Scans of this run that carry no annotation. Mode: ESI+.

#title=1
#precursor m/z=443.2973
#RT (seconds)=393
mz & Abundance \\
320.2937 & 5 \\
443.2965 & 100 \\

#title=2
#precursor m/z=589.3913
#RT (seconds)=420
mz & Abundance \\
589.3914 & 100 \\

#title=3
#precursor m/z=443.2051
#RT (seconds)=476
mz & Abundance \\
142.9385 & 27 \\
363.2470 & 10 \\
443.2032 & 100 \\

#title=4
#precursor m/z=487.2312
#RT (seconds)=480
mz & Abundance \\
142.9391 & 23 \\
365.1511 & 11 \\
367.2769 & 14 \\
383.1575 & 10 \\
401.1703 & 5 \\
407.2766 & 10 \\
419.1750 & 17 \\
437.1890 & 12 \\
487.2313 & 100 \\

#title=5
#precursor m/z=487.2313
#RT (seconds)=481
mz & Abundance \\
142.9373 & 6 \\
365.1469 & 9 \\
367.2813 & 7 \\
383.1578 & 5 \\
384.1593 & 5 \\
401.1689 & 8 \\
419.1779 & 14 \\
420.1848 & 5 \\
437.1889 & 8 \\
487.2317 & 100 \\

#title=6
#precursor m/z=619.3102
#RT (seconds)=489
mz & Abundance \\
499.3605 & 12 \\
617.3666 & 6 \\
619.3092 & 100 \\

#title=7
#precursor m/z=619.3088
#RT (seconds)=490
mz & Abundance \\
499.3597 & 11 \\
619.3102 & 100 \\

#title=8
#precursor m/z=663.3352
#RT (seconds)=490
mz & Abundance \\
543.3874 & 3 \\
663.3339 & 100 \\

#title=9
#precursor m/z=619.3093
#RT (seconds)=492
mz & Abundance \\
499.3601 & 8 \\
617.3806 & 4 \\
619.3120 & 100 \\

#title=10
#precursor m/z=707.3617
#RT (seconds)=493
mz & Abundance \\
587.4105 & 8 \\
605.4290 & 4 \\
607.4324 & 5 \\
707.3626 & 100 \\

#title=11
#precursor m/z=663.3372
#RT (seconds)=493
mz & Abundance \\
543.3794 & 9 \\
663.3336 & 100 \\

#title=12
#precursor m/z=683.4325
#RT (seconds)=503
mz & Abundance \\
683.4333 & 100 \\

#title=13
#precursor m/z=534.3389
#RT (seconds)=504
mz & Abundance \\
133.0896 & 7 \\
177.1096 & 8 \\
333.1897 & 6 \\
531.3295 & 5 \\
531.8293 & 5 \\
534.3371 & 100 \\

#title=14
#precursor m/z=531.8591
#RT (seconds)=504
mz & Abundance \\
133.0872 & 100 \\
177.1118 & 74 \\
375.2010 & 57 \\
377.2171 & 58 \\

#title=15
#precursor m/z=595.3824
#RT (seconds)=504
mz & Abundance \\
171.0638 & 2 \\
595.3808 & 100 \\

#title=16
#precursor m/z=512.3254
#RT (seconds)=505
mz & Abundance \\
133.0852 & 11 \\
144.0755 & 5 \\
177.1113 & 7 \\
289.1630 & 4 \\
333.1866 & 9 \\
375.2013 & 4 \\
377.2119 & 6 \\
509.3245 & 5 \\
509.8152 & 9 \\
512.3226 & 100 \\

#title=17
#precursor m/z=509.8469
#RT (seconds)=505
mz & Abundance \\
133.0858 & 7 \\
144.0751 & 6 \\
171.0596 & 3 \\
177.1112 & 4 \\
221.1385 & 5 \\
243.1180 & 3 \\
333.1888 & 6 \\
381.1922 & 3 \\
507.3288 & 100 \\
508.3329 & 41 \\

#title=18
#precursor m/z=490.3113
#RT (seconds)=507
mz & Abundance \\
133.0851 & 6 \\
144.0761 & 7 \\
177.1117 & 6 \\
221.1394 & 3 \\
289.1644 & 5 \\
333.1857 & 6 \\
375.1987 & 4 \\
377.2184 & 3 \\
487.7996 & 3 \\
490.3099 & 100 \\

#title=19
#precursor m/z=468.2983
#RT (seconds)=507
mz & Abundance \\
133.0889 & 4 \\
144.0779 & 5 \\
166.0899 & 5 \\
177.1094 & 5 \\
221.1391 & 4 \\
289.1589 & 4 \\
333.1890 & 6 \\
465.2995 & 7 \\
465.7932 & 4 \\
468.2977 & 100 \\

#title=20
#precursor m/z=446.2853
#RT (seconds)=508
mz & Abundance \\
133.0867 & 7 \\
289.1592 & 6 \\
333.1896 & 9 \\
377.2177 & 5 \\
378.2198 & 5 \\
443.2818 & 6 \\
443.7744 & 8 \\
444.2812 & 6 \\
446.2860 & 100 \\

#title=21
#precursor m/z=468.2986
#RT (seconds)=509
mz & Abundance \\
133.0890 & 12 \\
166.0890 & 7 \\
289.1587 & 6 \\
333.1907 & 11 \\
339.2213 & 9 \\
377.2151 & 9 \\
465.3025 & 6 \\
465.7900 & 6 \\
466.3143 & 8 \\
468.2984 & 100 \\

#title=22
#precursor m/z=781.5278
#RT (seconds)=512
mz & Abundance \\
133.0867 & 2 \\
781.5283 & 100 \\

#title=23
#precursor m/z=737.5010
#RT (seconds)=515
mz & Abundance \\
737.5009 & 100 \\

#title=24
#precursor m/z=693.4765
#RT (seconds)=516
mz & Abundance \\
693.4758 & 100 \\

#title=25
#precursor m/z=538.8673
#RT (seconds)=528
mz & Abundance \\
133.0868 & 100 \\
144.0736 & 56 \\
177.1121 & 72 \\
188.1005 & 52 \\
210.1161 & 37 \\
221.1472 & 49 \\
315.2882 & 39 \\
333.1887 & 77 \\
340.3176 & 79 \\
377.2129 & 57 \\

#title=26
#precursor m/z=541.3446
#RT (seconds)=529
mz & Abundance \\
133.0868 & 10 \\
144.0776 & 4 \\
166.0914 & 5 \\
177.1106 & 7 \\
333.1778 & 4 \\
340.3156 & 5 \\
377.2168 & 5 \\
378.2297 & 3 \\
419.2276 & 5 \\
541.3439 & 100 \\

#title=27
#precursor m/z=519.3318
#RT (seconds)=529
mz & Abundance \\
133.0883 & 10 \\
144.0754 & 7 \\
162.9897 & 5 \\
333.1889 & 5 \\
359.2178 & 4 \\
377.2128 & 7 \\
463.2359 & 5 \\
516.3268 & 3 \\
517.3704 & 75 \\
519.3303 & 100 \\

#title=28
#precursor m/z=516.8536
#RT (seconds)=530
mz & Abundance \\
102.0675 & 35 \\
133.0841 & 100 \\
144.0772 & 100 \\
166.0894 & 40 \\
177.1126 & 69 \\
221.1379 & 27 \\
289.1578 & 40 \\
333.1885 & 94 \\
377.2136 & 45 \\
481.2691 & 32 \\

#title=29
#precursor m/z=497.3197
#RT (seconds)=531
mz & Abundance \\
133.0865 & 11 \\
144.0762 & 5 \\
177.1126 & 6 \\
289.1648 & 5 \\
333.1854 & 6 \\
377.2236 & 5 \\
494.3141 & 5 \\
494.8139 & 6 \\
495.3184 & 3 \\
497.3192 & 100 \\

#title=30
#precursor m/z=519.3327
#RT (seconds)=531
mz & Abundance \\
133.0881 & 8 \\
144.0758 & 6 \\
162.9895 & 6 \\
166.0909 & 4 \\
177.1087 & 9 \\
221.1398 & 4 \\
289.1615 & 4 \\
377.2133 & 5 \\
517.3694 & 55 \\
519.3318 & 100 \\

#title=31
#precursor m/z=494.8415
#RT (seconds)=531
mz & Abundance \\
133.0871 & 100 \\
144.0779 & 63 \\
166.0894 & 32 \\
177.1117 & 69 \\
188.1050 & 27 \\
221.1387 & 35 \\
289.1631 & 47 \\
333.1855 & 44 \\
377.2141 & 28 \\
481.2581 & 37 \\

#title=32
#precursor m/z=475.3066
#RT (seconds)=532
mz & Abundance \\
133.0845 & 6 \\
144.0788 & 6 \\
166.0903 & 5 \\
177.1113 & 4 \\
289.1598 & 5 \\
375.2109 & 3 \\
378.2165 & 4 \\
472.8005 & 4 \\
473.3439 & 50 \\
475.3059 & 100 \\

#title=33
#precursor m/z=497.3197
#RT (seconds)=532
mz & Abundance \\
133.0876 & 4 \\
144.0730 & 8 \\
177.1105 & 8 \\
188.1047 & 4 \\
289.1651 & 6 \\
427.2090 & 4 \\
494.3071 & 5 \\
495.3112 & 5 \\
497.3180 & 100 \\

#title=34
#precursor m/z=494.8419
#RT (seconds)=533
mz & Abundance \\
133.0877 & 77 \\
144.0790 & 86 \\
166.0912 & 60 \\
177.1096 & 100 \\
221.1386 & 51 \\
333.1866 & 50 \\
377.2120 & 67 \\
427.2117 & 92 \\
481.2646 & 70 \\

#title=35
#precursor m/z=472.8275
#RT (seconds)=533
mz & Abundance \\
133.0852 & 100 \\
144.0758 & 99 \\
177.1143 & 73 \\
221.1400 & 30 \\
251.0815 & 42 \\
289.1612 & 52 \\
333.1878 & 49 \\
375.1994 & 48 \\
377.2134 & 47 \\
421.2329 & 47 \\

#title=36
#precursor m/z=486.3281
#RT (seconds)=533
mz & Abundance \\
177.1113 & 97 \\
311.2946 & 100 \\
333.1864 & 88 \\

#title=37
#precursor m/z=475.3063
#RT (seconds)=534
mz & Abundance \\
133.0842 & 8 \\
144.0822 & 5 \\
177.1139 & 7 \\
188.1031 & 6 \\
333.1879 & 6 \\
377.2116 & 5 \\
472.2963 & 4 \\
472.8026 & 5 \\
473.3451 & 40 \\
475.3058 & 100 \\

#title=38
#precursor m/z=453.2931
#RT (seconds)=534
mz & Abundance \\
133.0844 & 9 \\
177.1128 & 6 \\
333.1874 & 6 \\
377.2108 & 6 \\
450.2823 & 5 \\
453.2924 & 100 \\

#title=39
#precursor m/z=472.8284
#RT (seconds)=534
mz & Abundance \\
133.0848 & 79 \\
144.0760 & 69 \\
166.0934 & 100 \\
177.1124 & 87 \\
289.1657 & 87 \\
437.2433 & 49 \\

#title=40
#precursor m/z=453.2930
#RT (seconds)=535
mz & Abundance \\
133.0850 & 6 \\
166.0898 & 6 \\
177.1129 & 4 \\
289.1668 & 6 \\
333.1855 & 5 \\
450.7906 & 4 \\
453.2924 & 100 \\

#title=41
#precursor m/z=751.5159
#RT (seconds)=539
mz & Abundance \\
751.5168 & 100 \\

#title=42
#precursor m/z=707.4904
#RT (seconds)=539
mz & Abundance \\
707.4913 & 100 \\

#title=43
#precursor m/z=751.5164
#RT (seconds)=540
mz & Abundance \\
751.4211 & 2 \\
751.5165 & 100 \\

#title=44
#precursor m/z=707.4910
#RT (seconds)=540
mz & Abundance \\
177.1107 & 1 \\
707.4913 & 100 \\

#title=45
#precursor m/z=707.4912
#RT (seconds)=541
mz & Abundance \\
707.4912 & 100 \\

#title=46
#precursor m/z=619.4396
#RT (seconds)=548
mz & Abundance \\
619.4382 & 100 \\

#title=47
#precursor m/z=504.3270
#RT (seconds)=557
mz & Abundance \\
133.0855 & 10 \\
144.0788 & 7 \\
177.1125 & 15 \\
188.0953 & 6 \\
333.1866 & 10 \\
377.2155 & 7 \\
481.2631 & 5 \\
501.3759 & 8 \\
502.3798 & 12 \\
504.3264 & 100 \\

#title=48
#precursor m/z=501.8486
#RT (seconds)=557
mz & Abundance \\
133.0855 & 100 \\
144.0769 & 40 \\
166.0901 & 56 \\
177.1138 & 50 \\
188.1041 & 32 \\
333.1882 & 80 \\
377.2138 & 33 \\
481.2595 & 36 \\

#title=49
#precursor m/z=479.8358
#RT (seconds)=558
mz & Abundance \\
133.0860 & 100 \\
144.0755 & 30 \\
177.1110 & 37 \\
333.1867 & 31 \\
334.1957 & 26 \\
377.2183 & 23 \\

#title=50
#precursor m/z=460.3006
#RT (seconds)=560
mz & Abundance \\
333.1896 & 9 \\
437.2285 & 8 \\
457.7943 & 5 \\
460.2983 & 100 \\

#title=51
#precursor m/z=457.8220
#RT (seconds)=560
mz & Abundance \\
133.0851 & 84 \\
144.0762 & 61 \\
166.0876 & 61 \\
177.1125 & 100 \\
333.1893 & 95 \\
377.2111 & 69 \\
437.2296 & 82 \\

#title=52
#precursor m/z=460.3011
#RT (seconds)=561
mz & Abundance \\
133.0856 & 8 \\
437.2388 & 8 \\
460.3011 & 100 \\

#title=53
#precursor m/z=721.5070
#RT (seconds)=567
mz & Abundance \\
721.5067 & 100 \\

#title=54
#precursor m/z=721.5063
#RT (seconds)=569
mz & Abundance \\
721.2225 & 2 \\
721.5056 & 100 \\

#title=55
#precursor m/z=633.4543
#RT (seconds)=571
mz & Abundance \\
133.0859 & 1 \\
633.4552 & 100 \\

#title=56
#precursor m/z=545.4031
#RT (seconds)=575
mz & Abundance \\
545.4023 & 100 \\
545.5720 & 1 \\

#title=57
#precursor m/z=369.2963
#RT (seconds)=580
mz & Abundance \\
106.0869 & 4 \\
275.0762 & 4 \\
311.2966 & 11 \\
369.2969 & 100 \\

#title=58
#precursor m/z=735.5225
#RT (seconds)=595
mz & Abundance \\
735.5217 & 100 \\

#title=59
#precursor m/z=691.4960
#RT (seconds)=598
mz & Abundance \\
691.4047 & 1 \\
691.4943 & 100 \\

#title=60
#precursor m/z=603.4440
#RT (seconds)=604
mz & Abundance \\
603.4445 & 100 \\

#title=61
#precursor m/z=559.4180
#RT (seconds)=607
mz & Abundance \\
559.4174 & 100 \\

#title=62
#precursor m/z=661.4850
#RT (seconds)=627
mz & Abundance \\
661.4875 & 100 \\

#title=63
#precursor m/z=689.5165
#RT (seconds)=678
mz & Abundance \\
687.4872 & 1 \\
689.5157 & 100 \\

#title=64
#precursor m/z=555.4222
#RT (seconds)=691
mz & Abundance \\
411.3099 & 4 \\
555.4222 & 100 \\

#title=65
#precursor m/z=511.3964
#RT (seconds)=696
mz & Abundance \\
508.5852 & 5 \\
509.5842 & 9 \\
511.3959 & 100 \\

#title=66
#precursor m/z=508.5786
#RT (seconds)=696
mz & Abundance \\
171.1383 & 100 \\
172.1412 & 20 \\
508.5781 & 30 \\

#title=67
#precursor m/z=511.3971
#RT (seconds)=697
mz & Abundance \\
508.5755 & 5 \\
509.5777 & 2 \\
511.3975 & 100 \\

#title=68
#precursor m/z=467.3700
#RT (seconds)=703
mz & Abundance \\
466.4318 & 3 \\
467.3706 & 100 \\

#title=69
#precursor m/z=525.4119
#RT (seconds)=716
mz & Abundance \\
522.5961 & 7 \\
523.5953 & 10 \\
525.4111 & 100 \\

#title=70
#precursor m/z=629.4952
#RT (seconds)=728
mz & Abundance \\
627.4837 & 7 \\
629.4958 & 100 \\

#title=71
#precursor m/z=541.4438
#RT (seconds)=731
mz & Abundance \\
539.4260 & 11 \\
541.4436 & 100 \\

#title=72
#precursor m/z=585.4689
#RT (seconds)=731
mz & Abundance \\
583.4500 & 13 \\
585.4686 & 100 \\

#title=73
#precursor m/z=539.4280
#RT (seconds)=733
mz & Abundance \\
539.4282 & 100 \\

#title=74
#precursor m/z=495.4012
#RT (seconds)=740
mz & Abundance \\
495.4011 & 100 \\

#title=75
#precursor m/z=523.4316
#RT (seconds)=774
mz & Abundance \\
270.3124 & 3 \\
298.3563 & 4 \\
523.4312 & 100 \\

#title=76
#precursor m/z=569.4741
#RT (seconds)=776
mz & Abundance \\
567.4579 & 6 \\
569.4739 & 100 \\

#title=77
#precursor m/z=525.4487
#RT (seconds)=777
mz & Abundance \\
270.3138 & 4 \\
298.3504 & 5 \\
522.5983 & 21 \\
523.4314 & 25 \\
523.6000 & 22 \\
525.4506 & 100 \\

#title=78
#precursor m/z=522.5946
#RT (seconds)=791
mz & Abundance \\
298.3448 & 6 \\
522.5958 & 100 \\

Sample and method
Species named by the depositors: Homo sapiens
Instrument: maXis
Preparation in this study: Dust extracts analysed by reversed-phase LC on a Bruker maXis QTOF, positive mode data-dependent MS/MS, m/z 50-2000, 16 min gradient.
Health: no asthma
Material: child mattress dust
Study: Mattress Dust
Repository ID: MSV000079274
